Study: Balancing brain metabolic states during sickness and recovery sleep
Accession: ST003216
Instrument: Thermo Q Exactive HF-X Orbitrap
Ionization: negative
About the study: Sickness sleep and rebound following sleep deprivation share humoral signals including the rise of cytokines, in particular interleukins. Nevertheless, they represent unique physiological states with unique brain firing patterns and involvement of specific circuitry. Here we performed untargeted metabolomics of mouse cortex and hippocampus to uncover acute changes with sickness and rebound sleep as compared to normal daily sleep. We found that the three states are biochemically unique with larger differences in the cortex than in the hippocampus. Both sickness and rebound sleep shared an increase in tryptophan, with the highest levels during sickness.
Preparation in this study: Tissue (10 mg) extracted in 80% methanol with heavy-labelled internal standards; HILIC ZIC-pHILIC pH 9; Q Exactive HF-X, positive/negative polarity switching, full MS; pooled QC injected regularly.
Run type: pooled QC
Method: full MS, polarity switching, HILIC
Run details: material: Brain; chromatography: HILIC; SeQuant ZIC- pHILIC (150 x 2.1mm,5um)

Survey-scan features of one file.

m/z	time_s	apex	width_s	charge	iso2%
78.9590	891	4.1e6	10	-	-
129.0920	891	2.6e6	9	-	-
73.0294	891	2.5e6	13	-	-
174.9748	891	1.2e6	6	-	-
157.1233	893	4.9e6	33	-	-
75.0087	893	4.7e5	450	-	-
350.9081	893	3.7e5	24	-	-
94.9903	894	2.9e6	7	-	-
174.9392	894	7.6e5	7	-	-
96.9695	895	2.6e6	7	-	-
112.0515	896	2.2e6	4	-	-
174.9375	896	1.0e6	7	-	-
134.0471	897	1.5e6	13	-	-
156.9303	897	3.2e5	22	-	-
138.0196	898	3.9e6	9	-	-
176.9607	898	1.8e6	4	-	-
166.9936	898	1.5e6	27	-	-
93.0013	898	1.1e6	29	-	-
96.9696	899	2.5e6	4	-	-
112.0516	899	2.5e6	16	-	-
89.0244	899	1.2e6	12	-	-
174.9748	899	1.1e6	6	-	-
78.9590	900	4.2e6	9	-	-
134.0471	900	1.4e6	25	-	-
156.9419	900	3.8e5	11	-	-
73.0295	902	2.5e6	6	-	-
174.9385	902	8.7e5	4	-	-
143.1077	903	3.7e6	20	-	-
129.0920	903	2.6e6	17	-	-
96.9696	903	2.6e6	9	-	-
94.9902	904	2.5e6	6	-	-
84.0091	904	2.1e6	13	-	-
174.9769	904	4.7e5	6	-	-
101.0607	905	4.2e6	15	-	-
78.9590	906	4.2e6	3	-	-
156.9294	906	3.0e5	6	-	-
219.1754	908	3.8e6	16	-	-
174.9387	908	9.2e5	7	-	-
174.9359	908	3.2e5	7	-	-
93.0345	909	4.9e6	18	-	-
73.0294	909	2.6e6	25	-	-
214.9366	909	1.6e6	61	-	-
174.9521	909	1.3e6	19	-	-
156.9425	909	3.9e5	28	-	-
350.9089	909	3.7e5	35	-	-
138.0196	911	3.9e6	7	-	-
87.0451	911	3.4e6	18	-	-
84.0090	911	1.7e6	6	1	-
174.9374	912	1.1e6	13	-	-
96.9695	913	2.5e6	12	-	-
790.8320	913	5.5e5	103	1	-
889.8041	913	3.2e5	90	-	-
176.9606	914	2.1e6	13	-	-
219.1753	916	4.2e6	6	-	-
138.0195	916	3.9e6	9	-	-
143.1076	916	3.6e6	6	-	-
84.0090	916	1.8e6	16	-	-
106.0410	916	5.9e5	4	-	-
109.0406	916	4.1e5	4	-	-
156.9621	916	3.6e5	16	-	-
166.0510	916	3.2e5	744	-	-
84.0090	917	1.5e6	3	-	-
94.9903	920	3.1e6	18	-	-
171.1390	920	1.8e6	7	-	-
143.1076	921	3.6e6	8	-	-
174.9383	921	1.1e6	12	-	-
374.8661	921	8.9e5	116	-	-
350.9086	921	4.2e5	39	-	-
902.7581	921	3.8e5	99	-	-
94.9901	922	3.1e6	7	-	-
174.9740	922	7.3e5	3	-	-
138.0195	923	3.5e6	4	-	-
129.0920	923	2.8e6	12	-	-
96.9695	923	2.7e6	7	-	-
219.1753	924	3.8e6	8	-	-
87.0451	924	3.5e6	10	-	-
174.9368	924	9.2e5	6	-	-
78.9590	925	4.3e6	8	-	-
174.9755	925	1.1e6	13	-	-
176.9606	926	1.9e6	13	-	-
157.1233	927	4.9e6	28	-	-
129.0920	927	2.8e6	23	-	-
112.0515	927	2.1e6	6	-	-
85.0294	927	7.1e5	15	-	-
89.0243	929	1.5e6	29	-	-
174.9523	929	1.4e6	36	-	-
94.9805	930	4.9e6	9	-	-
96.9695	930	2.5e6	15	-	-
171.1390	930	1.9e6	8	-	-
143.1076	931	3.5e6	6	-	-
112.0515	931	2.3e6	7	-	-
221.1182	931	4.3e5	287	-	-
87.0450	933	3.3e6	4	-	-
174.9527	934	1.2e6	29	-	-
350.9098	934	3.9e5	13	-	-
143.1076	936	3.6e6	8	-	-
84.0090	936	1.6e6	9	-	-
166.9936	936	1.5e6	24	-	-
101.0243	938	6.8e5	142	-	-
157.1232	939	4.9e6	8	-	-
